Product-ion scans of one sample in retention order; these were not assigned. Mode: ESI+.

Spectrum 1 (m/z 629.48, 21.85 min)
177.12 = 57 | 178.82 = 68 | 215.18 = 345 | 219.10 = 35 | 221.11 = 300 |
223.21 = 99 | 259.00 = 492 | 265.18 = 398 | 267.16 = 52 | 302.72 = 37 |
309.26 = 417 | 321.42 = 179 | 337.18 = 36 | 353.15 = 219 | 365.31 = 56 |
397.57 = 76 | 409.62 = 140 | 415.58 = 173 | 441.47 = 67 | 445.36 = 82 |
453.31 = 117 | 459.46 = 199 | 471.50 = 37 | 479.36 = 42 | 484.74 = 78 |
485.49 = 72 | 497.43 = 31 | 503.40 = 1000 | 505.81 = 42 | 513.29 = 51 |
523.51 = 86 | 541.47 = 326 | 584.59 = 40 | 585.54 = 547 | 599.78 = 116 |
611.70 = 111

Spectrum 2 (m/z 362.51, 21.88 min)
116.95 = 47 | 117.97 = 63 | 119.00 = 340 | 119.87 = 361 | 120.92 = 80 |
240.24 = 246 | 241.30 = 1000 | 242.29 = 921 | 243.22 = 72 | 244.29 = 41

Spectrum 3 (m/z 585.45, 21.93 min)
175.09 = 91 | 177.11 = 425 | 204.97 = 31 | 215.17 = 289 | 221.10 = 460 |
223.09 = 78 | 259.10 = 433 | 265.14 = 297 | 267.19 = 121 | 283.30 = 56 |
303.05 = 89 | 309.24 = 247 | 311.39 = 40 | 321.19 = 62 | 327.30 = 42 |
353.31 = 86 | 365.02 = 106 | 371.37 = 201 | 391.00 = 53 | 397.28 = 193 |
409.38 = 82 | 415.41 = 145 | 435.04 = 38 | 441.30 = 55 | 453.55 = 92 |
459.45 = 1000 | 479.02 = 37 | 497.54 = 410 | 541.38 = 533 | 567.33 = 57

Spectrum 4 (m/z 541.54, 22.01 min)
170.93 = 98 | 177.08 = 318 | 215.09 = 278 | 221.11 = 234 | 223.12 = 63 |
259.08 = 356 | 265.14 = 247 | 283.27 = 78 | 302.31 = 51 | 303.17 = 76 |
309.13 = 188 | 321.40 = 64 | 327.41 = 146 | 353.24 = 138 | 371.34 = 156 |
397.30 = 42 | 409.38 = 40 | 415.28 = 1000 | 425.27 = 34 | 453.39 = 290 |
454.13 = 43 | 496.92 = 98 | 497.57 = 299 | 523.66 = 52

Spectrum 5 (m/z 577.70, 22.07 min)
519.58 = 576 | 520.48 = 118 | 577.58 = 1000

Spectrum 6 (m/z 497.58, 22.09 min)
170.97 = 91 | 177.04 = 284 | 215.19 = 208 | 220.95 = 128 | 259.16 = 441 |
265.32 = 164 | 267.15 = 46 | 283.18 = 120 | 303.00 = 57 | 308.72 = 111 |
309.33 = 68 | 327.36 = 145 | 335.48 = 49 | 353.12 = 76 | 371.39 = 1000 |
409.41 = 181 | 429.18 = 152 | 437.62 = 44 | 439.21 = 61 | 453.42 = 178 |
488.61 = 112

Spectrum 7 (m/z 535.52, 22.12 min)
262.14 = 67 | 333.32 = 40 | 361.48 = 50 | 370.99 = 21 | 408.72 = 24 |
419.49 = 36 | 459.53 = 22 | 463.36 = 46 | 476.63 = 294 | 477.69 = 483 |
489.58 = 15 | 491.87 = 47 | 512.58 = 34 | 517.47 = 133 | 519.69 = 36 |
528.92 = 71 | 535.56 = 1000

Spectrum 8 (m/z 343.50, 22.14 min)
110.98 = 10 | 160.95 = 20 | 203.24 = 22 | 205.13 = 19 | 211.10 = 14 |
217.00 = 107 | 217.97 = 7 | 225.88 = 9 | 226.83 = 21 | 231.00 = 19 |
233.48 = 10 | 240.33 = 208 | 243.34 = 15 | 255.36 = 16 | 258.25 = 17 |
269.22 = 19 | 282.46 = 103 | 285.17 = 15 | 287.20 = 49 | 300.27 = 11 |
307.69 = 11 | 309.09 = 13 | 315.22 = 36 | 316.17 = 11 | 325.15 = 86 |
326.31 = 34 | 327.22 = 9 | 329.32 = 27 | 343.32 = 1000

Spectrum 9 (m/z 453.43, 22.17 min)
133.02 = 183 | 170.88 = 135 | 177.02 = 280 | 215.14 = 168 | 221.14 = 172 |
239.21 = 96 | 259.06 = 348 | 265.23 = 69 | 283.34 = 102 | 309.19 = 63 |
327.29 = 1000 | 365.39 = 126 | 385.36 = 161 | 409.34 = 125 | 435.45 = 74

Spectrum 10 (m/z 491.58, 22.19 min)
199.25 = 76 | 267.11 = 28 | 277.24 = 98 | 335.38 = 39 | 348.23 = 47 |
373.39 = 78 | 389.70 = 32 | 401.13 = 40 | 403.33 = 46 | 407.37 = 30 |
429.35 = 49 | 431.73 = 99 | 432.76 = 431 | 433.60 = 513 | 435.62 = 35 |
447.46 = 150 | 456.35 = 25 | 463.82 = 22 | 473.51 = 654 | 482.96 = 128 |
491.56 = 1000

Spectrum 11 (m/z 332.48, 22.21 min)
119.07 = 312 | 212.22 = 382 | 214.36 = 88 | 240.25 = 1000

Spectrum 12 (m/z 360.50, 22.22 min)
117.00 = 55 | 118.93 = 604 | 136.05 = 32 | 240.28 = 1000 | 242.32 = 246 |
268.39 = 204

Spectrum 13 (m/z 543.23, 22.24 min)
177.04 = 286 | 179.99 = 78 | 186.22 = 90 | 199.09 = 1000 | 215.13 = 425 |
220.98 = 145 | 222.22 = 100 | 243.17 = 360 | 258.80 = 148 | 259.61 = 91 |
260.27 = 250 | 265.23 = 676 | 283.29 = 226 | 309.09 = 121 | 313.20 = 196 |
321.49 = 92 | 328.37 = 131 | 354.22 = 122 | 365.70 = 97 | 371.15 = 134 |
374.35 = 158 | 388.30 = 126 | 415.32 = 452 | 416.26 = 710 | 417.35 = 103 |
450.67 = 96 | 454.37 = 100 | 472.46 = 819 | 475.07 = 100 | 483.57 = 140 |
497.34 = 308 | 498.68 = 454 | 499.46 = 275 | 524.91 = 577 | 525.60 = 796 |
533.56 = 306

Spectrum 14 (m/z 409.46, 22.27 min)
133.01 = 252 | 170.91 = 102 | 177.06 = 291 | 195.07 = 57 | 215.17 = 290 |
221.14 = 86 | 239.21 = 55 | 259.17 = 181 | 265.17 = 61 | 283.25 = 1000 |
321.22 = 110 | 365.31 = 74

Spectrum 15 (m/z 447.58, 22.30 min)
217.46 = 103 | 233.22 = 96 | 267.09 = 39 | 315.39 = 31 | 331.29 = 41 |
379.12 = 39 | 387.41 = 192 | 388.74 = 214 | 389.50 = 1000 | 403.49 = 107 |
417.25 = 48 | 429.41 = 742 | 438.62 = 135 | 439.31 = 34 | 447.38 = 293

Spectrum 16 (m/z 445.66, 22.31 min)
387.41 = 1000 | 388.46 = 174 | 445.40 = 244

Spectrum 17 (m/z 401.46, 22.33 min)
275.13 = 32 | 343.31 = 1000 | 344.30 = 161 | 401.41 = 210

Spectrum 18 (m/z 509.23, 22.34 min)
166.06 = 93 | 177.13 = 113 | 188.13 = 259 | 210.18 = 409 | 229.18 = 77 |
232.10 = 713 | 236.07 = 54 | 243.25 = 65 | 253.50 = 54 | 254.11 = 421 |
258.21 = 208 | 261.39 = 69 | 265.11 = 96 | 273.23 = 108 | 276.16 = 257 |
280.17 = 374 | 287.30 = 67 | 289.19 = 131 | 298.16 = 69 | 302.15 = 384 |
324.22 = 201 | 331.33 = 85 | 333.32 = 147 | 347.28 = 66 | 357.44 = 107 |
377.35 = 216 | 395.13 = 125 | 401.39 = 76 | 417.32 = 126 | 419.37 = 97 |
437.62 = 86 | 439.45 = 1000 | 465.31 = 126 | 487.49 = 170 | 499.88 = 61 |
509.53 = 64

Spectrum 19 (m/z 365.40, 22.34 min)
126.94 = 32 | 132.83 = 606 | 151.04 = 42 | 170.86 = 182 | 177.10 = 202 |
195.06 = 45 | 215.17 = 174 | 221.07 = 71 | 239.15 = 1000 | 259.15 = 204 |
277.29 = 44 | 321.43 = 75

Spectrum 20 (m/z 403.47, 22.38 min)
189.24 = 104 | 218.23 = 38 | 233.28 = 33 | 283.30 = 87 | 284.45 = 86 |
297.57 = 35 | 301.41 = 79 | 345.26 = 1000 | 346.36 = 96 | 359.44 = 48 |
385.41 = 374 | 403.43 = 300

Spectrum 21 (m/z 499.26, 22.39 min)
168.16 = 152 | 179.31 = 149 | 186.06 = 96 | 207.08 = 254 | 217.15 = 94 |
221.01 = 229 | 229.12 = 122 | 283.33 = 202 | 287.34 = 163 | 302.22 = 140 |
313.49 = 144 | 325.23 = 117 | 327.45 = 186 | 343.63 = 97 | 353.38 = 137 |
363.18 = 251 | 371.19 = 137 | 372.30 = 690 | 383.58 = 197 | 384.48 = 187 |
409.36 = 147 | 419.55 = 348 | 420.34 = 144 | 426.24 = 607 | 428.60 = 1000 |
430.96 = 266 | 437.52 = 605 | 438.46 = 648 | 439.32 = 295 | 441.27 = 100 |
452.44 = 271 | 477.32 = 899 | 480.01 = 261 | 481.50 = 239 | 489.61 = 411 |
490.74 = 298

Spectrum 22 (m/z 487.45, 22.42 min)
144.04 = 59 | 166.09 = 136 | 177.05 = 77 | 184.98 = 39 | 188.07 = 253 |
210.01 = 444 | 217.24 = 35 | 221.06 = 55 | 229.18 = 40 | 232.07 = 434 |
236.27 = 53 | 254.13 = 247 | 258.26 = 147 | 273.27 = 48 | 276.32 = 131 |
280.23 = 247 | 289.32 = 114 | 298.15 = 74 | 302.13 = 269 | 309.48 = 36 |
324.20 = 181 | 331.36 = 35 | 333.39 = 115 | 346.20 = 70 | 357.33 = 67 |
373.43 = 74 | 375.22 = 46 | 377.28 = 55 | 401.64 = 31 | 417.39 = 1000 |
419.45 = 31 | 463.32 = 42 | 465.44 = 114 | 481.59 = 93

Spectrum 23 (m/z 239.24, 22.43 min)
88.88 = 427 | 132.96 = 1000 | 150.99 = 66 | 176.91 = 219 | 194.97 = 89 |
221.08 = 36

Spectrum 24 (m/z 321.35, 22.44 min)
132.91 = 284 | 151.00 = 52 | 170.80 = 60 | 177.06 = 181 | 195.11 = 1000 |
215.12 = 104 | 259.18 = 31 | 277.31 = 33

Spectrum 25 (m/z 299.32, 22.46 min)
109.05 = 108 | 170.66 = 65 | 186.17 = 330 | 187.37 = 160 | 195.09 = 195 |
210.01 = 81 | 215.18 = 89 | 239.21 = 317 | 241.03 = 244 | 268.35 = 54 |
271.13 = 216 | 281.43 = 100 | 282.34 = 65 | 299.33 = 1000

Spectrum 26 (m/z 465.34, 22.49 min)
144.00 = 78 | 166.08 = 126 | 177.17 = 50 | 185.03 = 42 | 188.09 = 249 |
210.04 = 345 | 229.19 = 45 | 232.11 = 285 | 236.31 = 47 | 254.19 = 362 |
258.28 = 132 | 261.29 = 31 | 273.07 = 43 | 276.21 = 125 | 280.24 = 231 |
289.38 = 66 | 298.24 = 61 | 302.28 = 175 | 313.36 = 32 | 324.22 = 96 |
333.45 = 82 | 346.26 = 48 | 351.39 = 91 | 357.31 = 46 | 373.42 = 45 |
375.36 = 62 | 377.44 = 110 | 395.45 = 1000 | 419.39 = 83 | 437.39 = 37 |
443.45 = 50

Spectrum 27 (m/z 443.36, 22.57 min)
132.98 = 59 | 143.87 = 39 | 166.10 = 114 | 177.09 = 55 | 188.10 = 167 |
210.13 = 272 | 229.23 = 41 | 231.39 = 32 | 232.08 = 287 | 236.21 = 48 |
254.11 = 183 | 258.22 = 104 | 276.07 = 90 | 280.27 = 119 | 289.38 = 33 |
302.34 = 186 | 313.31 = 33 | 324.19 = 51 | 333.33 = 54 | 346.23 = 45 |
351.35 = 37 | 357.46 = 40 | 373.28 = 1000 | 375.41 = 40 | 377.49 = 57 |
385.43 = 157 | 399.35 = 34 | 421.43 = 44 | 437.48 = 68

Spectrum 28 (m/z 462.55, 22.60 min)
133.14 = 32 | 158.93 = 63 | 174.01 = 39 | 185.26 = 175 | 189.20 = 142 |
233.27 = 70 | 272.94 = 58 | 277.14 = 34 | 308.48 = 49 | 327.55 = 60 |
329.74 = 50 | 343.13 = 37 | 345.34 = 59 | 365.38 = 49 | 374.23 = 91 |
378.61 = 47 | 384.39 = 36 | 388.59 = 71 | 391.33 = 157 | 393.16 = 133 |
405.37 = 90 | 419.40 = 1000 | 426.84 = 89 | 432.57 = 488 | 433.21 = 613 |
437.46 = 143 | 440.29 = 72 | 441.16 = 60 | 444.52 = 401 | 453.36 = 361 |
454.37 = 76

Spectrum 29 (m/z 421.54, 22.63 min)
132.93 = 54 | 143.99 = 49 | 165.90 = 79 | 176.95 = 46 | 187.99 = 152 |
210.06 = 264 | 232.11 = 185 | 254.23 = 143 | 258.18 = 74 | 280.26 = 181 |
302.36 = 99 | 324.29 = 103 | 333.42 = 31 | 351.35 = 1000 | 375.43 = 36 |
377.37 = 51

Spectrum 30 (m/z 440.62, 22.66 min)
227.19 = 73 | 318.36 = 37 | 362.35 = 135 | 418.50 = 164 | 423.46 = 1000 |
432.24 = 42

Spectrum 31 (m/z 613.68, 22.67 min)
432.59 = 118 | 569.62 = 7 | 613.50 = 1000

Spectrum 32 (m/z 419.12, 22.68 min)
132.97 = 55 | 177.01 = 101 | 199.15 = 91 | 221.09 = 159 | 229.13 = 70 |
243.16 = 226 | 251.77 = 44 | 265.22 = 49 | 273.11 = 36 | 291.26 = 31 |
299.85 = 31 | 309.17 = 37 | 340.24 = 1000 | 340.92 = 47 | 348.82 = 264 |
410.43 = 499 | 419.47 = 130

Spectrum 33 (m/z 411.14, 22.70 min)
133.04 = 77 | 133.87 = 34 | 155.68 = 38 | 176.98 = 169 | 199.13 = 194 |
221.15 = 353 | 243.11 = 194 | 265.19 = 55 | 273.19 = 38 | 283.31 = 52 |
284.39 = 41 | 309.23 = 33 | 318.52 = 37 | 340.51 = 1000 | 343.13 = 157 |
366.38 = 56 | 388.56 = 34 | 393.45 = 60 | 394.98 = 47

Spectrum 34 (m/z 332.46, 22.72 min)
116.97 = 35 | 118.90 = 362 | 212.26 = 482 | 214.32 = 115 | 240.27 = 1000

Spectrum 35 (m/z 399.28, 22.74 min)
132.94 = 69 | 166.01 = 142 | 176.98 = 32 | 188.14 = 150 | 210.13 = 159 |
232.11 = 227 | 254.15 = 101 | 258.32 = 76 | 276.05 = 56 | 280.22 = 101 |
285.35 = 43 | 296.45 = 42 | 302.30 = 73 | 307.24 = 37 | 329.26 = 1000 |
333.41 = 48 | 377.34 = 61 | 393.49 = 44

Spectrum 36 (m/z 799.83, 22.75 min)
799.06 = 120 | 799.81 = 1000

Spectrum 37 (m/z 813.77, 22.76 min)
307.46 = 19 | 319.27 = 13 | 357.18 = 17 | 493.53 = 12 | 498.46 = 45 |
603.49 = 49 | 619.55 = 33 | 621.74 = 12 | 629.40 = 41 | 648.80 = 14 |
649.84 = 25 | 677.00 = 21 | 695.80 = 25 | 697.84 = 67 | 698.67 = 59 |
711.93 = 20 | 724.61 = 13 | 725.90 = 18 | 737.98 = 31 | 738.84 = 70 |
744.75 = 21 | 748.02 = 21 | 753.79 = 292 | 755.83 = 336 | 756.95 = 31 |
767.68 = 81 | 781.41 = 11 | 782.26 = 48 | 786.38 = 18 | 788.97 = 32 |
790.81 = 143 | 794.09 = 62 | 795.92 = 162 | 797.96 = 17 | 798.92 = 160 |
813.84 = 1000

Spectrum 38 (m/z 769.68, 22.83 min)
437.03 = 36 | 441.37 = 46 | 533.76 = 33 | 551.80 = 29 | 566.36 = 21 |
625.88 = 21 | 626.98 = 142 | 651.89 = 54 | 655.78 = 36 | 665.24 = 24 |
666.97 = 44 | 682.86 = 36 | 683.69 = 34 | 684.87 = 68 | 700.69 = 63 |
701.41 = 25 | 709.82 = 60 | 711.33 = 209 | 711.98 = 212 | 717.13 = 10 |
723.59 = 10 | 725.56 = 250 | 739.60 = 36 | 751.60 = 118 | 752.39 = 31 |
769.71 = 1000

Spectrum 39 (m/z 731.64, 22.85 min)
215.23 = 58 | 221.11 = 115 | 223.30 = 107 | 229.39 = 137 | 265.16 = 233 |
273.21 = 253 | 309.19 = 319 | 311.39 = 129 | 317.28 = 58 | 347.35 = 67 |
353.41 = 79 | 397.39 = 185 | 399.28 = 311 | 417.43 = 182 | 423.57 = 141 |
434.48 = 57 | 435.46 = 339 | 441.48 = 189 | 453.57 = 1000 | 459.14 = 57 |
467.65 = 149 | 477.83 = 123 | 503.33 = 81 | 591.54 = 421 | 617.61 = 242 |
619.31 = 225 | 625.55 = 66 | 627.52 = 59 | 631.04 = 61 | 635.76 = 76 |
643.54 = 258 | 653.63 = 300 | 663.14 = 87 | 671.59 = 975 | 687.47 = 281 |
713.52 = 189

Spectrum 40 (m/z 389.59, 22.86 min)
151.08 = 67 | 172.88 = 110 | 200.13 = 161 | 221.05 = 37 | 229.23 = 65 |
254.37 = 49 | 262.08 = 90 | 297.71 = 74 | 301.42 = 57 | 345.96 = 393 |
361.57 = 53 | 367.88 = 90 | 371.42 = 295 | 380.47 = 56 | 389.37 = 1000

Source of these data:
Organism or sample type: Actaea racemosa
Mass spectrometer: LTQ XL
Sample: material: seed extract
Project: Analysis of botanicals and botanical supplements by LC-MS/MS-based molecular networking: approaches for annotating plant metabolites and authentication
